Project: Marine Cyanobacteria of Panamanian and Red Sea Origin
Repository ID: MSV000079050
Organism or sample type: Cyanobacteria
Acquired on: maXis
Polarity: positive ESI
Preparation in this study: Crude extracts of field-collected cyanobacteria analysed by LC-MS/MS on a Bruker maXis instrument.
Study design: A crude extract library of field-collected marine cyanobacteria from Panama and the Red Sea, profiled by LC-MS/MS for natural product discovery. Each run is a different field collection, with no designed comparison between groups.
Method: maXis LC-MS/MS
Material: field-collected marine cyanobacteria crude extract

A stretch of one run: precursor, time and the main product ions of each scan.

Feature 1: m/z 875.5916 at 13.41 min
++++ (over 50%): 875.579
+++ (15 to 50%): 305.102, 323.114, 597.269, 815.566, 872.618, 873.625
++ (4 to 15%): 259.098, 287.092, 324.113, 503.246, 537.246, 553.277, 554.284, 565.242, 593.278, 596.263, 598.271, 703.438, 812.599, 816.566, 871.591

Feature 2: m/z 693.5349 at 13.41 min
++++ (over 50%): 411.271, 690.601, 691.461, 691.521, 691.683
+++ (15 to 50%): 122.097, 289.117, 353.225, 558.511, 640.414, 651.490, 653.544, 690.538, 691.603

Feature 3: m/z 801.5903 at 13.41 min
++++ (over 50%): 801.585
++ (4 to 15%): 310.282, 374.160, 575.518, 798.636, 799.530, 799.616, 799.667

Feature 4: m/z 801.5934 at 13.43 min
++++ (over 50%): 801.586
++ (4 to 15%): 525.280, 797.615, 798.625, 799.513, 799.641
+ (up to 4%): 109.098, 122.099, 130.160, 227.197, 335.310, 387.175, 552.412, 577.326, 615.521, 781.628

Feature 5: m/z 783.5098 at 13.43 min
++++ (over 50%): 783.504
++ (4 to 15%): 122.097, 136.125, 146.117, 234.201, 269.089, 395.270, 403.250, 550.387, 601.362, 603.855, 779.552, 780.518, 780.617, 781.681
+ (up to 4%): 583.424, 781.526

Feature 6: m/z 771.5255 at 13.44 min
++++ (over 50%): 771.517
+++ (15 to 50%): 467.273, 663.406, 769.620
++ (4 to 15%): 146.117, 219.072, 221.075, 233.079, 247.061, 249.080, 267.090, 289.067, 327.228, 333.197, 351.245, 468.276, 485.291, 624.416, 754.614, 768.641, 768.722, 769.683

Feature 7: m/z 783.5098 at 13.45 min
++++ (over 50%): 783.505
++ (4 to 15%): 122.095, 146.117, 403.243, 601.377, 780.525, 781.588
+ (up to 4%): 128.107, 137.134, 172.114, 183.133, 202.136, 206.125, 278.171, 376.153, 376.211, 440.378, 614.364, 768.661, 779.543, 781.644, 781.696

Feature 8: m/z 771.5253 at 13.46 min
++++ (over 50%): 771.514
+++ (15 to 50%): 129.071, 141.054, 146.114, 183.112, 193.095, 210.070, 238.065, 335.213, 437.221, 467.285, 551.280, 663.401, 664.428, 719.485, 720.460, 767.630, 768.596
++ (4 to 15%): 221.096, 267.094, 287.193, 452.281

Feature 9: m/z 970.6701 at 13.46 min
++++ (over 50%): 970.658
+++ (15 to 50%): 336.162
++ (4 to 15%): 217.110, 326.182, 345.156, 351.103, 354.162, 356.178, 372.184, 382.163, 400.174, 418.188, 419.193, 801.566, 851.606, 910.638, 911.657, 967.701, 968.688, 968.753

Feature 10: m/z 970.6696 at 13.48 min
++++ (over 50%): 970.660
+++ (15 to 50%): 418.185, 910.638
++ (4 to 15%): 309.164, 326.172, 334.101, 336.157, 344.183, 351.111, 372.188, 384.175, 798.510, 801.543, 851.632, 911.654, 912.636, 913.671, 966.691, 968.705
+ (up to 4%): 208.074, 604.390, 967.677

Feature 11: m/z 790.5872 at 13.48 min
++++ (over 50%): 790.575
++ (4 to 15%): 146.117, 147.120, 148.118, 177.095, 199.096, 304.205, 397.178, 536.322, 559.396, 575.350, 677.445, 678.454, 679.460, 729.527, 787.375, 787.486, 787.614, 787.690, 788.485, 788.608, 788.770

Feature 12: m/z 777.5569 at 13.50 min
++++ (over 50%): 775.533, 777.550
+++ (15 to 50%): 249.073, 267.088
++ (4 to 15%): 100.115, 146.115, 183.141, 184.108, 193.088, 221.084, 233.121, 250.080, 265.072, 290.722, 347.268, 483.303, 497.311, 533.268, 605.402, 663.402, 664.409, 665.421

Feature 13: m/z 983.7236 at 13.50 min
++++ (over 50%): 983.715
++ (4 to 15%): 128.105, 335.217, 671.489, 673.498, 685.466, 705.413, 979.738, 980.674, 981.647
+ (up to 4%): 672.480, 704.378, 964.701, 981.578

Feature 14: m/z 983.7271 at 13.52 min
++++ (over 50%): 983.713
++ (4 to 15%): 671.484, 672.491, 685.466, 686.468
+ (up to 4%): 128.106, 146.118, 161.133, 180.102, 217.105, 335.218, 336.236, 337.236, 426.844, 435.255, 671.371, 673.508, 687.482, 688.459, 689.347, 980.698, 981.595

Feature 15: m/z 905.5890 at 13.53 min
++++ (over 50%): 567.256, 626.270, 627.280, 628.286
+++ (15 to 50%): 146.116, 568.267, 625.262, 903.609
++ (4 to 15%): 82.096, 140.106, 297.113, 439.243, 565.241, 610.281, 629.286, 734.517, 761.533, 791.463, 901.535, 901.658, 902.594, 903.708

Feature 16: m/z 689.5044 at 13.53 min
++++ (over 50%): 689.496
+++ (15 to 50%): 577.371, 687.514
++ (4 to 15%): 108.088, 118.128, 122.094, 128.105, 305.291, 353.115, 406.278, 465.246, 578.377, 579.365, 629.487, 654.014, 685.550, 685.586, 686.487, 686.669, 687.297, 687.433, 687.975

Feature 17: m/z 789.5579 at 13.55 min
++++ (over 50%): 789.547
+++ (15 to 50%): 279.087, 677.424, 786.586, 787.591
++ (4 to 15%): 146.119, 235.100, 297.099, 548.386, 565.303, 617.400, 674.465, 675.466, 678.431, 729.527, 786.526
+ (up to 4%): 518.360, 547.289, 618.396, 730.521, 785.507, 787.505

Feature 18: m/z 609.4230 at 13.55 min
++++ (over 50%): 609.416
++ (4 to 15%): 369.201, 606.429, 607.518, 607.580
+ (up to 4%): 441.220, 606.362, 606.556, 606.599, 607.370

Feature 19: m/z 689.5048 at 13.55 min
++++ (over 50%): 689.497
+++ (15 to 50%): 577.372
++ (4 to 15%): 195.078, 334.305, 465.241, 466.255, 578.371, 579.382, 625.310, 655.816, 687.503, 687.631
+ (up to 4%): 353.121, 416.386, 521.310, 525.188, 577.450, 685.526, 685.619, 686.650, 687.364

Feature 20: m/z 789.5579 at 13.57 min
++++ (over 50%): 789.549
+++ (15 to 50%): 279.088, 677.424, 786.586
++ (4 to 15%): 233.082, 235.097, 280.090, 297.099, 505.280, 617.397, 678.430, 729.521, 730.538, 787.587
+ (up to 4%): 205.087, 207.100, 261.075, 565.295, 618.402, 674.459, 675.468, 679.431

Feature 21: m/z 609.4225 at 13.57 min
++++ (over 50%): 609.416
++ (4 to 15%): 441.237, 607.474
+ (up to 4%): 369.209, 420.361, 606.426, 607.576

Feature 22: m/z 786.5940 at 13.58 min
++++ (over 50%): 279.086, 677.426, 786.583
+++ (15 to 50%): 207.101, 297.099, 565.294, 617.404, 674.461, 729.524, 783.498, 784.515, 784.569
++ (4 to 15%): 233.075, 235.099, 261.075, 280.089, 505.280, 506.280, 562.340, 595.425, 678.431, 730.528

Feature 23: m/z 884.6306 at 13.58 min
++++ (over 50%): 884.622
+++ (15 to 50%): 825.610
++ (4 to 15%): 122.099, 123.100, 181.086, 189.163, 284.163, 328.155, 337.125, 374.164, 392.172, 533.248, 545.250, 549.264, 591.265, 606.298, 607.289, 608.285, 610.281, 712.466, 880.595, 881.513

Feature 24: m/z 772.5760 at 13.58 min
++++ (over 50%): 772.571
+++ (15 to 50%): 335.220, 391.282, 519.367
++ (4 to 15%): 108.086, 138.082, 146.121, 151.071, 165.090, 166.095, 194.122, 207.140, 210.072, 278.138, 309.188, 392.283, 424.265, 511.325, 517.383, 524.191, 725.489, 770.746

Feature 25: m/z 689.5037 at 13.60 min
++++ (over 50%): 689.495
+++ (15 to 50%): 577.369, 579.386
++ (4 to 15%): 195.066, 195.092, 241.067, 315.149, 353.120, 354.119, 465.243, 466.243, 467.269, 533.429, 578.377, 580.395, 635.468, 686.522, 687.467, 687.506
+ (up to 4%): 128.105, 355.131, 686.351

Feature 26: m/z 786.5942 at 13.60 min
++++ (over 50%): 279.087, 729.531, 786.587
+++ (15 to 50%): 207.104, 235.098, 297.099, 353.162, 505.280, 617.403, 618.408, 677.427, 730.532
++ (4 to 15%): 189.089, 233.082, 251.093, 261.076, 280.094, 298.099, 674.464, 675.457, 678.431, 784.567

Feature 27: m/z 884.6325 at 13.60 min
++++ (over 50%): 884.623
+++ (15 to 50%): 374.162
++ (4 to 15%): 122.094, 215.093, 217.109, 303.188, 319.229, 328.156, 356.154, 375.163, 449.237, 600.351, 607.280, 608.299, 609.266, 712.475, 713.476, 774.521, 824.605, 825.606, 881.687, 882.687

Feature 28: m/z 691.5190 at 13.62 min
++++ (over 50%): 691.512
+++ (15 to 50%): 579.389, 689.496
++ (4 to 15%): 467.266, 577.375, 580.386
+ (up to 4%): 122.094, 249.116, 355.136, 393.189, 449.247, 465.249, 466.245, 468.268, 523.332, 533.373, 578.373, 579.480, 635.437, 671.711, 688.539, 688.658

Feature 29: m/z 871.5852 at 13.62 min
++++ (over 50%): 323.111, 553.279, 593.274, 594.279, 871.574
+++ (15 to 50%): 221.081, 259.095, 277.112, 287.090, 305.101, 533.260, 552.274, 554.285, 592.272, 595.273, 596.263, 597.269, 597.337, 815.559, 868.641
++ (4 to 15%): 503.246, 831.583

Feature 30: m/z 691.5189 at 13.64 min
++++ (over 50%): 691.512
+++ (15 to 50%): 577.369, 579.388, 689.496
++ (4 to 15%): 465.244, 467.261, 578.375, 580.397, 581.388, 687.549
+ (up to 4%): 123.094, 337.131, 403.244, 449.252, 466.249, 468.268, 493.424, 523.323, 605.416, 688.451, 689.608, 689.791

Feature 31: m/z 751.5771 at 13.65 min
++++ (over 50%): 751.568
+++ (15 to 50%): 749.498
++ (4 to 15%): 122.091, 146.119, 294.133, 337.089, 387.233, 425.309, 428.276, 469.317, 508.343, 709.373, 711.379, 748.529, 748.586, 749.542, 749.613, 749.737

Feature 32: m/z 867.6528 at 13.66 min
++++ (over 50%): 593.276
+++ (15 to 50%): 533.253, 592.268, 594.278
++ (4 to 15%): 118.122, 232.126, 305.110, 343.137, 387.159, 430.323, 459.202, 519.360, 520.233, 534.257, 592.977, 595.284, 864.509, 864.667, 865.677
+ (up to 4%): 146.115, 316.150, 430.295

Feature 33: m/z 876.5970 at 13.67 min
++++ (over 50%): 323.113, 876.595
+++ (15 to 50%): 245.080, 259.098, 287.092, 305.104, 552.278, 553.280, 554.281, 592.279, 593.275, 594.283, 595.284, 596.260, 597.270, 872.575, 873.580, 874.586, 874.651
++ (4 to 15%): 221.083, 231.111, 533.257

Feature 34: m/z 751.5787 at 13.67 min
++++ (over 50%): 751.570
++ (4 to 15%): 122.099, 146.115, 147.117, 177.078, 297.122, 469.312, 470.313, 709.381, 710.383, 711.401, 747.511, 747.710, 748.524, 749.527, 749.751, 749.801

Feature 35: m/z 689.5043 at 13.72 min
++++ (over 50%): 689.495
+++ (15 to 50%): 577.371
++ (4 to 15%): 447.230, 465.247, 466.251, 467.259, 578.371, 579.381, 687.463, 687.618
+ (up to 4%): 335.118, 353.119, 403.247, 421.256, 580.389, 584.510, 658.935, 685.639, 686.470, 686.566, 686.604, 687.666

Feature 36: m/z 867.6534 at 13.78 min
++++ (over 50%): 593.272
+++ (15 to 50%): 533.254, 592.266, 594.278
++ (4 to 15%): 534.254
+ (up to 4%): 460.220, 561.243

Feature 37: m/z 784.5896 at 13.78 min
++++ (over 50%): 279.085
+++ (15 to 50%): 233.077, 297.095, 729.521
++ (4 to 15%): 187.080, 189.088, 205.079, 206.084, 217.086, 235.093, 251.091, 261.078, 280.088, 353.155, 505.276, 525.428, 595.410, 617.395, 672.436, 707.541, 730.535, 780.545

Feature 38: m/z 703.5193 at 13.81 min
++++ (over 50%): 591.384
+++ (15 to 50%): 479.255, 480.259, 592.388
++ (4 to 15%): 164.158, 307.294, 326.218, 367.136, 517.312, 586.067, 593.389, 700.335, 700.664, 701.565
+ (up to 4%): 146.113, 215.062, 369.142, 421.255, 461.246, 462.250, 535.321, 701.472

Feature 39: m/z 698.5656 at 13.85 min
++++ (over 50%): 591.389
+++ (15 to 50%): 327.147, 479.261
++ (4 to 15%): 155.052, 163.072, 181.051, 191.076, 207.066, 209.083, 235.057, 253.072, 328.146, 367.143, 391.283, 439.274, 440.277, 461.251, 461.317, 517.306, 592.391, 695.584, 698.573

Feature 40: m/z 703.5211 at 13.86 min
++++ (over 50%): 703.514
+++ (15 to 50%): 591.388
++ (4 to 15%): 479.263, 592.389
+ (up to 4%): 349.127, 367.136, 391.280, 405.186, 461.253, 480.266, 481.270, 517.314, 535.317, 593.393, 594.393, 647.447, 648.493

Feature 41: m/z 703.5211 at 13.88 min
++++ (over 50%): 703.514
+++ (15 to 50%): 591.389
++ (4 to 15%): 479.264, 592.391
+ (up to 4%): 108.087, 190.123, 245.116, 286.146, 322.168, 350.167, 367.133, 461.250, 462.257, 480.266, 481.270, 535.329, 593.394, 647.443, 648.447, 701.531

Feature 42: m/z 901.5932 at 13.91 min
++++ (over 50%): 563.267, 591.263, 623.289, 901.588
+++ (15 to 50%): 531.242, 559.236, 564.273, 592.266, 622.281, 624.293
++ (4 to 15%): 503.242, 515.246, 532.246, 549.254, 560.243, 590.250, 593.267, 621.309, 625.287
+ (up to 4%): 558.230, 869.564, 899.615

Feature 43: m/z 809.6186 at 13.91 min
++++ (over 50%): 809.614
++ (4 to 15%): 130.163, 206.071, 253.073, 254.108, 283.284, 307.079, 325.100, 440.280, 535.266, 703.497, 805.608, 806.565, 806.675, 807.531, 807.612, 807.654

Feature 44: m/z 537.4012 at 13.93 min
++++ (over 50%): 264.269, 537.397
+++ (15 to 50%): 520.512
++ (4 to 15%): 252.268, 265.274, 282.280, 521.514
+ (up to 4%): 95.086, 208.208, 226.254, 236.238, 253.270, 256.258, 256.290, 265.221, 266.276, 283.283, 334.906, 502.497, 520.587, 522.520, 535.499

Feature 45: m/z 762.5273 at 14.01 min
++++ (over 50%): 495.268, 663.453
+++ (15 to 50%): 439.206, 496.267, 551.327, 552.327, 607.392, 664.459, 725.372
++ (4 to 15%): 100.079, 102.128, 383.141, 414.287, 440.208, 497.268, 498.283, 553.337, 608.393, 665.459, 666.475, 726.381, 760.669

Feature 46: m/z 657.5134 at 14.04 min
++++ (over 50%): 657.506
++ (4 to 15%): 122.098, 383.137, 655.289, 655.342, 655.573
+ (up to 4%): 439.212, 644.596, 654.584, 655.973

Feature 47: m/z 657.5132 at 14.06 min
++++ (over 50%): 657.507
++ (4 to 15%): 655.326, 655.351
+ (up to 4%): 154.064, 227.088, 495.266, 531.359, 653.262, 655.492, 655.546, 655.585

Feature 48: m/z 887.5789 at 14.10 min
++++ (over 50%): 609.274, 887.572
+++ (15 to 50%): 549.252, 591.265, 608.269, 610.279, 611.285
++ (4 to 15%): 503.248, 521.260, 531.242, 548.245, 550.257, 551.260, 559.234, 560.246, 567.299, 568.303, 577.247, 592.266, 593.269, 612.288, 885.654

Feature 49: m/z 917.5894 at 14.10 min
++++ (over 50%): 917.582
+++ (15 to 50%): 552.283, 565.245, 566.246, 579.261, 580.268, 607.252, 639.284, 640.286, 885.556
++ (4 to 15%): 477.269, 480.248, 503.246, 521.256, 581.272, 606.232, 641.291, 799.553, 800.561, 886.547, 913.687, 915.668

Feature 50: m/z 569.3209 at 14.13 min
++++ (over 50%): 569.314
+++ (15 to 50%): 567.301
++ (4 to 15%): 312.286, 326.303

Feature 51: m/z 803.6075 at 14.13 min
++++ (over 50%): 146.119, 803.604
++ (4 to 15%): 122.096, 134.092, 150.125, 276.248, 413.261, 800.488, 801.395, 801.604

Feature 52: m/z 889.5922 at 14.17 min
++++ (over 50%): 609.269, 887.567
+++ (15 to 50%): 531.240, 537.244, 549.248, 565.244, 566.284, 567.294, 568.295, 591.258, 610.276, 611.280, 612.289, 887.652, 889.582
++ (4 to 15%): 493.256, 503.242, 550.253, 592.260, 608.265, 845.589, 847.588
